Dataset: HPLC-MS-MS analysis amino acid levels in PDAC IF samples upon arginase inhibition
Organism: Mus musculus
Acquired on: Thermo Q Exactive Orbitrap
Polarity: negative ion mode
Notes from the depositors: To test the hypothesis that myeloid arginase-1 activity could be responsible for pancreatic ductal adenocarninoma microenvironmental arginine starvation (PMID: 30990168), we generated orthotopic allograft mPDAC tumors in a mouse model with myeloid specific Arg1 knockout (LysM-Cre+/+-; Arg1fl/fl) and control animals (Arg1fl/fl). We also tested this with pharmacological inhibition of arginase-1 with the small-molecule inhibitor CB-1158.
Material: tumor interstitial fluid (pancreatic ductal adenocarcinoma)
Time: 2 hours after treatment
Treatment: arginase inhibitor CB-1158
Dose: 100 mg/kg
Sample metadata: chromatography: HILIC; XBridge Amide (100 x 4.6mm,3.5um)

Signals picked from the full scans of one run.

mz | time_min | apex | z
310.151 | 8.21 | 6.8e4 | -
217.012 | 8.21 | 5.6e4 | -
435.032 | 8.21 | 4.6e4 | -
155.046 | 8.21 | 4.1e4 | -
120.013 | 8.23 | 6.8e5 | -
366.109 | 8.23 | 5.3e5 | -
179.050 | 8.23 | 3.5e5 | -
89.034 | 8.23 | 3.0e5 | -
124.020 | 8.23 | 2.5e5 | -
99.045 | 8.23 | 1.7e5 | -
205.053 | 8.23 | 1.3e5 | -
143.072 | 8.23 | 1.3e5 | -
187.109 | 8.23 | 1.2e5 | -
166.997 | 8.23 | 7.0e4 | -
216.994 | 8.23 | 5.8e4 | -
175.002 | 8.23 | 5.4e4 | -
313.010 | 8.23 | 4.7e4 | -
299.006 | 8.23 | 4.0e4 | -
295.067 | 8.26 | 6.4e5 | -
238.093 | 8.26 | 4.0e5 | -
221.067 | 8.26 | 3.5e5 | -
218.067 | 8.26 | 2.7e5 | -
89.113 | 8.26 | 2.5e5 | -
217.108 | 8.26 | 2.4e5 | -
88.936 | 8.26 | 1.7e5 | -
238.994 | 8.26 | 1.4e5 | -
214.916 | 8.26 | 1.1e5 | -
277.033 | 8.26 | 1.0e5 | -
261.059 | 8.26 | 5.4e4 | -
166.984 | 8.26 | 5.1e4 | -
180.042 | 8.26 | 3.7e4 | -
116.973 | 8.28 | 8.0e5 | -
108.902 | 8.28 | 6.6e5 | -
92.928 | 8.28 | 6.3e5 | -
151.026 | 8.28 | 5.2e5 | -
132.946 | 8.28 | 4.9e5 | -
94.925 | 8.28 | 4.6e5 | -
110.899 | 8.28 | 4.4e5 | -
181.966 | 8.28 | 4.3e5 | -
125.001 | 8.28 | 3.7e5 | -
208.935 | 8.28 | 3.5e5 | -
210.983 | 8.28 | 3.3e5 | -
172.958 | 8.28 | 3.3e5 | -
146.046 | 8.28 | 2.9e5 | -
118.970 | 8.28 | 2.2e5 | -
134.944 | 8.28 | 2.1e5 | -
146.983 | 8.28 | 1.3e5 | -
130.957 | 8.28 | 1.3e5 | -
192.959 | 8.28 | 1.0e5 | -
162.957 | 8.28 | 9.9e4 | -
197.022 | 8.28 | 8.9e4 | -
126.905 | 8.28 | 8.8e4 | -
80.975 | 8.28 | 7.7e4 | -
200.056 | 8.28 | 7.6e4 | -
245.114 | 8.28 | 7.4e4 | -
189.040 | 8.28 | 5.5e4 | -
286.060 | 8.28 | 5.0e4 | -
127.999 | 8.28 | 4.4e4 | -
96.970 | 8.31 | 3.4e5 | -
132.868 | 8.31 | 1.7e5 | -
195.040 | 8.31 | 1.4e5 | -
98.967 | 8.31 | 1.3e5 | -
197.007 | 8.31 | 6.8e4 | -
127.001 | 8.33 | 8.0e5 | -
117.014 | 8.33 | 4.4e5 | -
308.099 | 8.33 | 4.2e5 | -
288.076 | 8.33 | 2.1e5 | -
375.115 | 8.33 | 1.9e5 | -
158.912 | 8.33 | 1.5e5 | -
248.973 | 8.33 | 9.0e4 | -
223.997 | 8.33 | 6.4e4 | -
127.897 | 8.33 | 5.9e4 | -
293.028 | 8.33 | 5.5e4 | -
224.086 | 8.33 | 4.4e4 | -
297.083 | 8.36 | 5.1e5 | -
88.994 | 8.36 | 3.1e5 | -
92.034 | 8.36 | 1.9e5 | -
90.031 | 8.36 | 8.3e4 | -
387.079 | 8.36 | 6.2e4 | -
174.978 | 8.36 | 6.0e4 | -
121.032 | 8.36 | 4.1e4 | -
199.022 | 8.38 | 1.4e5 | -
125.900 | 8.38 | 1.1e5 | -
141.011 | 8.38 | 7.5e4 | -
117.001 | 8.38 | 7.2e4 | -
117.038 | 8.38 | 5.7e4 | -
73.032 | 8.38 | 5.0e4 | -
309.046 | 8.40 | 3.5e5 | 1
173.093 | 8.40 | 3.2e5 | -
132.067 | 8.40 | 2.3e5 | -
160.911 | 8.40 | 1.4e5 | -
257.043 | 8.40 | 1.1e5 | -
117.281 | 8.40 | 5.5e4 | -
195.153 | 8.40 | 5.4e4 | -
268.104 | 8.40 | 4.9e4 | -
201.997 | 8.40 | 4.6e4 | -
195.021 | 8.40 | 3.9e4 | -
64.970 | 8.40 | 3.0e4 | -
103.004 | 8.43 | 7.9e5 | -
88.038 | 8.43 | 2.9e5 | 1
291.036 | 8.43 | 1.6e5 | -
257.028 | 8.43 | 1.3e5 | -
63.962 | 8.43 | 1.1e5 | -
174.050 | 8.43 | 8.9e4 | -
116.759 | 8.43 | 5.7e4 | -
110.008 | 8.43 | 5.4e4 | -
121.032 | 8.43 | 4.6e4 | -
277.054 | 8.43 | 3.7e4 | -
169.877 | 8.45 | 6.3e4 | -
156.030 | 8.45 | 5.6e4 | -
116.973 | 8.47 | 6.6e5 | -
146.082 | 8.47 | 6.3e5 | -
160.062 | 8.47 | 5.8e5 | 1
170.044 | 8.47 | 4.2e5 | -
88.038 | 8.47 | 3.5e5 | -
89.047 | 8.47 | 3.3e5 | -
186.017 | 8.47 | 3.0e5 | -
117.067 | 8.47 | 2.7e5 | -
117.033 | 8.47 | 2.3e5 | -
117.004 | 8.47 | 2.1e5 | -
88.010 | 8.47 | 1.8e5 | -
117.152 | 8.47 | 1.6e5 | -
206.103 | 8.47 | 1.4e5 | -
147.023 | 8.47 | 1.0e5 | -
174.051 | 8.47 | 1.0e5 | -
88.072 | 8.47 | 8.6e4 | -
190.025 | 8.47 | 7.5e4 | -
241.092 | 8.47 | 7.0e4 | -
140.986 | 8.47 | 6.9e4 | -
249.146 | 8.47 | 5.8e4 | -
257.066 | 8.47 | 5.2e4 | -
250.130 | 8.47 | 4.2e4 | -
146.982 | 8.47 | 3.7e4 | -
142.041 | 8.47 | 3.6e4 | -
212.065 | 8.50 | 4.9e5 | -
228.039 | 8.50 | 3.4e5 | -
261.131 | 8.50 | 3.4e5 | -
291.167 | 8.50 | 2.6e5 | -
299.088 | 8.50 | 2.1e5 | -
283.114 | 8.50 | 2.0e5 | -
196.075 | 8.50 | 1.5e5 | -
91.044 | 8.50 | 1.2e5 | -
365.136 | 8.50 | 1.1e5 | -
310.126 | 8.50 | 1.0e5 | -
203.995 | 8.50 | 1.0e5 | -
168.036 | 8.50 | 9.1e4 | -
287.076 | 8.50 | 8.5e4 | -
184.028 | 8.50 | 8.1e4 | -
167.878 | 8.50 | 7.8e4 | -
220.094 | 8.50 | 6.5e4 | -
261.073 | 8.50 | 6.4e4 | -
180.088 | 8.50 | 5.6e4 | -
198.072 | 8.50 | 5.3e4 | -
190.017 | 8.50 | 5.1e4 | -
157.123 | 8.50 | 4.5e4 | -
138.988 | 8.50 | 4.4e4 | -
195.127 | 8.50 | 3.9e4 | -
222.098 | 8.50 | 3.9e4 | -
158.061 | 8.50 | 3.0e4 | -
166.039 | 8.52 | 2.8e5 | -
177.041 | 8.52 | 2.5e5 | -
89.034 | 8.52 | 2.2e5 | -
89.015 | 8.52 | 2.1e5 | -
131.059 | 8.52 | 1.7e5 | -
188.021 | 8.52 | 1.6e5 | -
123.056 | 8.52 | 1.3e5 | -
271.102 | 8.52 | 8.1e4 | -
127.015 | 8.52 | 7.9e4 | -
297.109 | 8.52 | 7.3e4 | -
156.998 | 8.52 | 7.0e4 | -
116.929 | 8.52 | 7.0e4 | -
292.086 | 8.52 | 6.4e4 | -
288.051 | 8.52 | 5.1e4 | -
175.073 | 8.52 | 3.8e4 | -
196.994 | 8.52 | 3.5e4 | -
203.056 | 8.52 | 3.0e4 | -
298.114 | 8.55 | 5.3e5 | -
303.125 | 8.55 | 3.2e5 | -
89.037 | 8.55 | 1.8e5 | -
315.089 | 8.55 | 1.5e5 | -
89.018 | 8.55 | 1.3e5 | -
249.120 | 8.55 | 8.7e4 | -
94.981 | 8.55 | 7.8e4 | -
279.156 | 8.55 | 5.3e4 | -
127.040 | 8.55 | 4.8e4 | -
92.026 | 8.55 | 4.3e4 | -
327.233 | 8.55 | 3.3e4 | -
122.058 | 8.57 | 8.3e5 | -
72.009 | 8.57 | 3.5e5 | -
310.078 | 8.57 | 2.0e5 | -
122.064 | 8.57 | 1.9e5 | -
75.013 | 8.57 | 1.7e5 | -
256.086 | 8.57 | 1.5e5 | -
264.101 | 8.57 | 1.5e5 | -
259.091 | 8.57 | 1.3e5 | -
119.048 | 8.57 | 1.1e5 | -
261.096 | 8.57 | 1.0e5 | -
214.039 | 8.57 | 8.3e4 | -
253.057 | 8.57 | 7.1e4 | -
126.031 | 8.57 | 6.0e4 | -
321.050 | 8.57 | 5.4e4 | -
203.104 | 8.57 | 5.0e4 | -
200.054 | 8.60 | 2.3e5 | -
345.144 | 8.60 | 1.8e5 | -
216.028 | 8.60 | 1.2e5 | -
253.050 | 8.60 | 1.1e5 | -
221.039 | 8.60 | 9.4e4 | -
189.088 | 8.60 | 8.5e4 | -
171.078 | 8.60 | 8.3e4 | -
152.002 | 8.60 | 7.0e4 | -
282.252 | 8.60 | 6.7e4 | -
219.049 | 8.60 | 5.2e4 | -
138.971 | 8.60 | 5.1e4 | -
229.083 | 8.60 | 4.0e4 | -
176.010 | 8.60 | 3.5e4 | -
375.154 | 8.62 | 7.3e5 | 1
306.077 | 8.62 | 6.3e5 | 1
380.165 | 8.62 | 4.4e5 | -
414.094 | 8.62 | 1.8e5 | -
117.056 | 8.62 | 1.3e5 | -
205.065 | 8.62 | 1.2e5 | -
253.217 | 8.62 | 1.1e5 | -
160.025 | 8.62 | 7.4e4 | -
148.062 | 8.62 | 4.2e4 | -
170.053 | 8.64 | 5.1e5 | -
346.128 | 8.64 | 4.4e5 | 1
164.039 | 8.64 | 2.6e5 | -
398.120 | 8.64 | 1.8e5 | -
173.001 | 8.64 | 1.7e5 | -
129.014 | 8.64 | 1.1e5 | -
156.001 | 8.64 | 1.1e5 | -
125.001 | 8.64 | 8.3e4 | -
129.023 | 8.64 | 6.7e4 | -
172.925 | 8.64 | 6.1e4 | -
173.070 | 8.64 | 5.9e4 | -
79.031 | 8.64 | 5.3e4 | -
133.008 | 8.66 | 7.8e5 | -
324.094 | 8.66 | 7.3e5 | 1
132.972 | 8.66 | 3.8e5 | -
66.018 | 8.66 | 6.3e4 | -
319.091 | 8.66 | 4.5e4 | -
168.043 | 8.66 | 4.2e4 | -
331.128 | 8.69 | 3.5e5 | -
409.163 | 8.69 | 2.9e5 | -
122.025 | 8.69 | 1.0e5 | -
373.150 | 8.69 | 8.1e4 | -
425.131 | 8.69 | 8.0e4 | -
159.103 | 8.69 | 5.1e4 | -
72.017 | 8.69 | 5.1e4 | -
419.329 | 8.69 | 4.2e4 | -
117.039 | 8.69 | 3.9e4 | -
116.047 | 8.71 | 5.7e5 | -
256.236 | 8.71 | 2.6e5 | -
279.233 | 8.71 | 2.5e5 | -
133.030 | 8.71 | 2.1e5 | -
146.024 | 8.71 | 1.7e5 | -
441.105 | 8.71 | 9.7e4 | -
299.102 | 8.71 | 8.1e4 | -
390.117 | 8.71 | 7.7e4 | -
274.025 | 8.71 | 7.3e4 | -
260.058 | 8.71 | 6.6e4 | -
157.087 | 8.71 | 4.8e4 | -
239.034 | 8.71 | 4.4e4 | -
147.043 | 8.74 | 6.4e5 | -
151.056 | 8.74 | 5.4e5 | -
134.049 | 8.74 | 4.9e5 | -
315.081 | 8.74 | 4.2e5 | 1
228.049 | 8.74 | 3.6e5 | -
168.028 | 8.74 | 3.2e5 | -
275.021 | 8.74 | 2.6e5 | -
133.175 | 8.74 | 1.9e5 | -
133.026 | 8.74 | 1.7e5 | -
92.035 | 8.74 | 1.7e5 | -
156.028 | 8.74 | 1.4e5 | -
337.059 | 8.74 | 1.2e5 | -
244.014 | 8.74 | 9.5e4 | -
267.072 | 8.74 | 8.7e4 | -
100.040 | 8.74 | 6.3e4 | -
390.295 | 8.74 | 6.1e4 | -
231.032 | 8.74 | 4.6e4 | -
60.020 | 8.74 | 4.4e4 | -
402.165 | 8.76 | 3.7e5 | -
107.066 | 8.76 | 2.3e5 | -
293.099 | 8.76 | 1.7e5 | -
75.022 | 8.76 | 1.6e5 | -
145.055 | 8.76 | 1.4e5 | -
187.025 | 8.76 | 1.2e5 | -
321.095 | 8.76 | 9.1e4 | -
204.004 | 8.76 | 7.2e4 | -
132.699 | 8.76 | 6.6e4 | -
146.411 | 8.76 | 3.7e4 | -
331.055 | 8.78 | 5.1e5 | -
72.993 | 8.78 | 4.3e5 | -
236.988 | 8.78 | 2.0e5 | -
308.992 | 8.78 | 1.5e5 | -
337.069 | 8.78 | 1.2e5 | -
129.032 | 8.78 | 9.3e4 | -
74.008 | 8.78 | 7.5e4 | -
159.011 | 8.78 | 6.5e4 | -
266.005 | 8.78 | 6.3e4 | -
353.037 | 8.78 | 6.2e4 | -
369.011 | 8.78 | 5.9e4 | -
61.020 | 8.78 | 5.3e4 | -
84.046 | 8.78 | 4.1e4 | -
235.992 | 8.78 | 4.0e4 | -
193.035 | 8.81 | 7.8e5 | 1
132.974 | 8.81 | 4.9e5 | -
132.957 | 8.81 | 4.7e5 | -
244.023 | 8.81 | 3.2e5 | -
133.072 | 8.81 | 2.4e5 | -
74.027 | 8.81 | 1.5e5 | -
146.113 | 8.81 | 1.4e5 | -
361.102 | 8.81 | 1.2e5 | -
471.152 | 8.81 | 1.1e5 | -
389.133 | 8.81 | 1.1e5 | -
133.028 | 8.81 | 1.1e5 | -
113.055 | 8.81 | 9.9e4 | -
133.002 | 8.81 | 9.4e4 | -
105.046 | 8.81 | 9.3e4 | -
166.015 | 8.81 | 9.3e4 | -
217.083 | 8.81 | 9.2e4 | -
136.892 | 8.81 | 8.6e4 | -
74.001 | 8.81 | 8.2e4 | -
127.982 | 8.81 | 7.1e4 | -
219.978 | 8.81 | 7.1e4 | -
259.034 | 8.81 | 5.9e4 | -
137.028 | 8.81 | 5.7e4 | -
74.049 | 8.81 | 5.2e4 | -
185.082 | 8.81 | 4.8e4 | -
304.236 | 8.81 | 4.3e4 | -
140.035 | 8.81 | 4.0e4 | -
133.057 | 8.83 | 3.9e5 | -
330.071 | 8.83 | 3.5e5 | -
145.057 | 8.83 | 3.3e5 | -
184.002 | 8.83 | 2.5e5 | -
128.055 | 8.83 | 2.1e5 | -
134.895 | 8.83 | 1.7e5 | -
133.005 | 8.83 | 1.7e5 | -
132.024 | 8.83 | 1.6e5 | -
399.058 | 8.83 | 1.4e5 | -
132.852 | 8.83 | 1.1e5 | -
314.097 | 8.83 | 9.6e4 | -
279.035 | 8.83 | 8.8e4 | -
133.036 | 8.83 | 8.5e4 | -
145.041 | 8.83 | 7.9e4 | -
117.008 | 8.83 | 7.6e4 | -
74.007 | 8.83 | 7.4e4 | -
301.066 | 8.83 | 7.2e4 | -
360.119 | 8.83 | 6.9e4 | -
322.050 | 8.83 | 6.0e4 | -
203.083 | 8.83 | 5.4e4 | -
88.937 | 8.83 | 4.6e4 | -
146.059 | 8.86 | 3.6e5 | -
227.065 | 8.86 | 3.0e5 | -
145.056 | 8.86 | 3.0e5 | -
281.249 | 8.86 | 2.9e5 | -
175.036 | 8.86 | 2.5e5 | -
317.040 | 8.86 | 2.1e5 | -
118.054 | 8.86 | 1.8e5 | -
145.125 | 8.86 | 1.1e5 | -
136.043 | 8.86 | 9.7e4 | -
69.009 | 8.86 | 8.5e4 | -
227.202 | 8.86 | 6.2e4 | -
132.048 | 8.86 | 5.3e4 | -
126.998 | 8.86 | 4.7e4 | -
157.123 | 8.86 | 4.6e4 | -
284.268 | 8.88 | 3.2e5 | -
329.087 | 8.88 | 2.3e5 | -
130.062 | 8.88 | 1.8e5 | -
291.131 | 8.88 | 1.6e5 | -
181.039 | 8.88 | 1.0e5 | -
429.105 | 8.88 | 1.0e5 | -
82.030 | 8.88 | 9.6e4 | -
313.113 | 8.88 | 6.4e4 | -
205.963 | 8.88 | 6.0e4 | -
189.040 | 8.88 | 5.0e4 | -
347.087 | 8.88 | 5.0e4 | -
393.277 | 8.88 | 4.7e4 | -
325.042 | 8.88 | 3.9e4 | -
109.041 | 8.91 | 8.3e5 | -
124.007 | 8.91 | 8.0e5 | -
125.036 | 8.91 | 4.0e5 | -
215.033 | 8.91 | 3.2e5 | -
136.037 | 8.91 | 3.0e5 | -
316.056 | 8.91 | 2.1e5 | -
133.027 | 8.91 | 1.7e5 | -
385.042 | 8.91 | 1.4e5 | -
258.038 | 8.91 | 1.4e5 | -
142.999 | 8.91 | 1.3e5 | -
303.024 | 8.91 | 1.3e5 | -
398.074 | 8.91 | 1.2e5 | -
228.994 | 8.91 | 9.9e4 | -
173.005 | 8.91 | 9.5e4 | -
323.029 | 8.91 | 8.9e4 | -
172.958 | 8.91 | 7.6e4 | -
308.034 | 8.91 | 6.9e4 | -
325.126 | 8.91 | 6.6e4 | -
97.041 | 8.91 | 6.4e4 | -
78.959 | 8.91 | 6.3e4 | -
119.030 | 8.91 | 6.0e4 | -
